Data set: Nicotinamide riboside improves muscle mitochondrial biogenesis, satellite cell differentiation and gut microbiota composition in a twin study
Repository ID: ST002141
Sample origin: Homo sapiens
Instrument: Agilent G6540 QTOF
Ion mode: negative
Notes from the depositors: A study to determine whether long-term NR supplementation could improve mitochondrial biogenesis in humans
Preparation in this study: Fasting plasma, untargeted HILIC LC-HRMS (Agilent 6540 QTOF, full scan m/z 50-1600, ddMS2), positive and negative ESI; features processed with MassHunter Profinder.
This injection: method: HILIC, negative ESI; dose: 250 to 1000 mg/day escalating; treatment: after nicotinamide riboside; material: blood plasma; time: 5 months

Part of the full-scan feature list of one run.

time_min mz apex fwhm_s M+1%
1.89 644.995 8.2e2 9 -
1.89 749.001 8.1e2 32 -
1.89 703.001 7.7e2 35 -
1.89 570.987 7.7e2 3 -
1.90 550.998 1.2e3 21 -
1.90 547.001 1.0e3 32 -
1.90 568.997 1.0e3 9 -
1.90 579.001 9.7e2 7 -
1.90 616.998 9.2e2 14 -
1.90 532.999 8.8e2 15 -
1.90 562.997 8.7e2 12 -
1.90 462.993 8.6e2 10 -
1.90 631.005 8.0e2 12 -
1.90 513.001 8.0e2 8 -
1.92 416.998 1.1e3 21 -
1.92 472.997 1.0e3 17 -
1.92 552.998 1.0e3 37 -
1.92 380.996 1.0e3 23 -
1.92 378.997 9.3e2 60 -
1.92 572.999 9.1e2 24 -
1.92 348.994 8.5e2 31 -
1.92 676.993 8.5e2 10 -
1.93 516.998 1.2e3 31 -
1.93 654.996 1.1e3 4 -
1.93 392.994 9.1e2 9 -
1.93 623.006 9.1e2 6 -
1.93 524.998 8.8e2 11 -
1.93 638.998 8.8e2 24 -
1.93 451.000 8.8e2 10 -
1.93 669.010 8.7e2 6 -
1.93 825.010 8.0e2 21 -
1.94 490.996 1.2e3 26 -
1.94 458.993 1.2e3 37 -
1.94 226.993 1.1e3 35 -
1.94 619.003 1.1e3 21 -
1.94 318.985 1.0e3 6 -
1.94 677.005 1.0e3 31 -
1.94 575.003 9.7e2 7 -
1.94 695.005 9.1e2 7 -
1.94 394.994 8.7e2 12 -
1.94 298.996 8.0e2 31 -
1.95 344.987 1.1e3 28 -
1.95 452.998 1.0e3 9 -
1.95 707.002 9.2e2 57 -
1.95 274.993 8.3e2 12 -
1.95 598.991 8.0e2 10 -
1.95 589.006 7.8e2 8 -
1.96 418.992 1.1e3 7 -
1.96 761.006 8.2e2 19 -
1.96 773.007 8.0e2 11 -
1.97 454.995 1.0e3 6 -
1.97 523.000 9.5e2 9 -
1.97 530.999 8.8e2 18 -
1.97 645.001 7.8e2 17 -
1.97 739.005 7.7e2 15 -
1.98 440.996 1.2e3 26 -
1.98 314.990 1.1e3 20 -
1.98 597.001 1.0e3 39 -
1.98 640.994 8.6e2 8 -
1.98 430.996 8.5e2 8 -
1.98 624.995 8.5e2 3 -
1.98 647.001 8.4e2 19 -
1.99 263.104 1.2e3 3 -
1.99 540.999 1.1e3 5 -
1.99 584.994 1.1e3 20 -
1.99 432.997 1.1e3 37 -
1.99 507.002 9.9e2 7 -
1.99 476.993 9.5e2 12 -
1.99 672.997 8.4e2 7 -
2.00 488.997 1.2e3 22 -
2.00 410.996 9.5e2 9 -
2.01 605.002 1.0e3 22 -
2.01 478.996 9.7e2 26 -
2.01 384.994 8.1e2 6 -
2.01 119.036 7.9e2 75 -
2.01 733.004 7.7e2 20 -
2.02 582.998 1.1e3 86 -
2.02 336.991 9.4e2 39 -
2.02 480.993 8.4e2 15 -
2.03 602.999 9.3e2 20 -
2.03 655.000 8.4e2 20 -
2.03 577.010 7.8e2 5 -
2.03 340.998 7.7e2 8 -
2.04 420.996 1.2e3 10 -
2.04 356.992 1.1e3 2 -
2.04 262.993 9.2e2 40 -
2.04 635.003 8.6e2 12 -
2.04 743.004 8.4e2 32 -
2.04 720.996 7.7e2 4 -
2.05 400.998 1.1e3 4 -
2.05 570.998 9.8e2 24 -
2.05 608.997 8.2e2 5 -
2.05 651.000 8.1e2 13 -
2.06 689.001 1.0e3 15 -
2.06 599.000 1.0e3 11 -
2.06 500.992 9.4e2 7 -
2.06 452.993 8.9e2 6 -
2.06 454.998 8.1e2 9 -
2.06 248.961 7.7e2 13 -
2.07 372.995 1.1e3 8 -
2.07 775.000 1.0e3 15 -
2.07 562.992 8.6e2 6 -
2.07 705.000 8.5e2 17 -
2.07 354.995 8.3e2 9 -
2.07 384.998 8.1e2 5 -
2.07 735.012 7.7e2 12 -
2.08 406.995 1.2e3 21 -
2.08 280.984 7.7e2 15 -
2.09 256.987 1.1e3 6 -
2.09 669.001 8.5e2 28 -
2.10 658.999 9.2e2 13 -
2.10 540.993 9.0e2 14 -
2.10 447.001 9.0e2 13 -
2.10 318.985 8.9e2 4 -
2.10 508.995 8.7e2 11 -
2.10 614.999 8.3e2 14 -
2.10 554.993 8.2e2 6 -
2.10 682.994 7.8e2 6 -
2.10 678.998 7.8e2 4 -
2.11 470.996 1.2e3 37 -
2.11 482.996 1.1e3 45 -
2.11 512.998 1.0e3 7 -
2.11 434.997 9.4e2 10 -
2.12 436.991 1.1e3 10 -
2.12 494.993 8.0e2 12 -
2.12 360.992 7.9e2 13 -
2.13 667.003 9.9e2 11 -
2.13 352.999 9.1e2 8 -
2.13 518.999 9.1e2 6 -
2.13 556.999 8.8e2 9 -
2.13 731.000 8.8e2 32 -
2.13 384.991 8.4e2 3 -
2.13 373.004 8.3e2 6 -
2.13 476.994 7.9e2 6 -
2.14 558.997 1.0e3 21 -
2.14 316.990 9.7e2 17 -
2.14 526.995 9.2e2 4 -
2.14 528.997 8.9e2 13 -
2.14 825.002 8.3e2 35 -
2.14 444.996 8.2e2 9 -
2.14 338.998 7.9e2 12 -
2.14 861.003 7.9e2 50 -
2.14 727.007 7.8e2 17 -
2.14 304.988 7.7e2 8 -
2.15 590.994 1.0e3 16 -
2.15 228.991 9.2e2 16 -
2.15 603.005 8.9e2 4 -
2.15 572.991 8.5e2 5 -
2.15 684.990 7.8e2 8 -
2.16 416.999 9.1e2 17 -
2.16 428.998 8.6e2 12 -
2.16 670.998 8.0e2 22 -
2.16 272.998 7.9e2 7 -
2.16 460.995 7.8e2 12 -
2.17 322.994 1.0e3 9 -
2.17 466.998 9.4e2 18 -
2.17 747.002 9.2e2 12 -
2.17 587.005 8.5e2 13 -
2.18 368.993 1.0e3 7 -
2.18 478.996 9.3e2 15 -
2.18 538.995 8.1e2 13 -
2.18 699.000 8.0e2 23 -
2.18 625.003 7.9e2 4 -
2.19 450.994 1.2e3 20 -
2.19 366.997 1.1e3 5 -
2.19 472.999 1.0e3 11 -
2.19 426.984 9.4e2 3 -
2.19 536.997 9.4e2 10 -
2.19 616.997 9.3e2 36 -
2.19 236.980 8.1e2 21 -
2.19 524.995 7.8e2 10 -
2.20 613.000 9.8e2 43 -
2.20 508.995 8.8e2 32 -
2.20 438.991 8.8e2 7 -
2.20 488.993 8.4e2 11 -
2.20 748.997 8.0e2 12 -
2.21 679.006 8.6e2 6 -
2.21 588.990 8.0e2 7 -
2.22 454.992 1.0e3 8 -
2.22 697.010 9.9e2 4 -
2.22 442.999 7.8e2 12 -
2.23 394.990 1.0e3 15 -
2.23 458.991 1.0e3 13 -
2.23 294.988 1.0e3 7 -
2.23 430.997 8.8e2 18 -
2.23 673.001 8.3e2 17 -
2.23 322.990 8.1e2 4 -
2.24 631.004 8.0e2 15 -
2.25 400.994 9.9e2 9 -
2.25 641.003 9.5e2 16 -
2.25 581.000 9.5e2 41 -
2.25 480.993 9.2e2 12 -
2.25 352.988 8.6e2 4 -
2.25 765.000 8.6e2 38 -
2.25 693.004 8.2e2 8 -
2.25 629.005 8.1e2 8 -
2.25 556.999 7.8e2 7 -
2.25 531.007 7.8e2 5 -
2.25 772.996 7.7e2 13 -
2.26 472.994 9.9e2 4 -
